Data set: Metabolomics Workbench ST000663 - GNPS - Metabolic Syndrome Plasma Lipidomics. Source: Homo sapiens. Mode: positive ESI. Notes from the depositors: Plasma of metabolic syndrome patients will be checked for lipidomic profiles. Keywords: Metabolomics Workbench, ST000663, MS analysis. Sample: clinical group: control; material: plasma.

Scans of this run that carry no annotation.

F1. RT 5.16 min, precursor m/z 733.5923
184.073:38 675.542:100 733.591:19

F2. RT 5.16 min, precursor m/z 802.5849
184.073:38 784.580:100 802.581:91

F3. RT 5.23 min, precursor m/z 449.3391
59.063:100 419.240:34 449.337:89

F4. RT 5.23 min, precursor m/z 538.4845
85.029:3 223.059:4 281.054:4 299.059:1 538.481:100

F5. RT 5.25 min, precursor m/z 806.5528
184.073:20 222.087:3 537.344:5 550.346:4 603.532:5 603.552:3 606.418:3 621.430:4 621.544:12 650.437:5 661.465:6 748.552:4 788.546:3 806.551:100

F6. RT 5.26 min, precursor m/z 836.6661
165.092:24 184.073:14 429.371:23 446.401:5 493.479:4 575.503:3 576.503:12 576.522:5 776.482:27 778.541:100 818.588:11

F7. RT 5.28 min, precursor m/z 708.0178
494.487:17 500.478:7 518.482:4 524.499:77 648.492:100 705.317:3 708.020:14

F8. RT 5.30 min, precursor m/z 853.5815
575.501:18 576.504:100 836.533:14

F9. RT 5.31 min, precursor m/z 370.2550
118.921:8 136.937:2 162.946:23 180.957:12 184.071:3 222.019:9 240.028:3 262.252:23 294.207:4 353.350:2 361.249:20 370.259:100

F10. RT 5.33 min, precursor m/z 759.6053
184.074:31 701.558:100

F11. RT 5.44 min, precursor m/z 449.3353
59.063:100 59.953:4 131.088:8 167.064:9 432.353:18 432.367:11 432.377:18 449.331:38

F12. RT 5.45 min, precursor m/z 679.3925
59.063:14 124.999:2 184.073:26 185.076:5 186.083:1 621.339:16 679.396:100

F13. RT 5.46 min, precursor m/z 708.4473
88.112:31 184.073:70 250.260:9 280.265:7 455.795:16 488.495:10 506.494:47 528.465:10 621.335:10 652.459:15 679.004:12 689.561:25 704.519:33 708.449:100

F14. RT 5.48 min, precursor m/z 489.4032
59.064:21 59.080:4 489.408:100

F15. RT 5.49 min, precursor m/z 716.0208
184.074:35 324.327:1 476.311:2 488.479:12 506.485:6 686.483:8 697.546:3 716.021:100

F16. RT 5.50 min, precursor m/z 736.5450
184.072:31 283.287:5 595.465:15 676.431:3 736.548:100

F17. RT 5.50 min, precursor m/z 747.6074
184.073:33 689.558:100 747.605:32

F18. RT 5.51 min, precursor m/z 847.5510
184.071:9 219.175:9 334.180:5 401.192:16 552.331:5 552.348:12 630.319:6 770.495:23 770.519:10 787.523:100 804.547:9 830.511:16 830.547:15 847.555:63

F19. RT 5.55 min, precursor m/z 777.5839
184.074:33 281.052:35 355.069:83 356.070:83 371.099:100 372.101:78 429.085:44 430.089:52 445.119:34 446.119:51 504.109:36 594.454:58 718.445:56 742.195:67

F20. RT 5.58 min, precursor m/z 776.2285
184.073:21 281.050:15 297.081:6 341.017:15 355.069:40 371.100:41 429.087:21 445.119:22 503.106:15 519.140:7 730.535:53 741.195:15 754.544:6 776.228:100

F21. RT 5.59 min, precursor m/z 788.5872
184.073:16 730.536:100 788.589:18

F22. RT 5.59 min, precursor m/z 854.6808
113.132:4 149.025:13 167.032:6 184.073:21 261.153:4 279.158:13 391.282:100 429.370:34 447.367:5 755.545:8 810.498:16 836.524:4 836.605:4 854.687:6

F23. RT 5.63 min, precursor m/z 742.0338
184.073:41 450.302:6 502.329:9 503.335:5 547.471:6 558.489:5 569.442:11 570.454:20 682.487:5 693.437:23 694.440:9 730.537:100 731.537:78 742.024:60

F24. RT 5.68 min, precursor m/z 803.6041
219.174:100 220.178:78 221.180:19 730.466:4 786.529:29

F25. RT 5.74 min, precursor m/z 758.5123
184.074:100 185.077:25 186.077:11

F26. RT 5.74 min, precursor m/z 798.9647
149.024:28 184.074:77 279.156:11 391.279:100 496.347:19 507.376:16 615.492:32 745.592:15 756.555:12 757.559:8 758.565:20 763.643:8 780.554:12 782.540:18

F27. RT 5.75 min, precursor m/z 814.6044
184.073:15 756.552:100 814.601:19

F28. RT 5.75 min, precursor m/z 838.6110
184.073:12 780.551:100 838.599:18

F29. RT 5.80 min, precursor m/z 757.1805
125.000:4 184.073:100

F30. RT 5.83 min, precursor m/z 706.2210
125.000:4 184.073:100 185.076:33 186.078:13 687.567:4
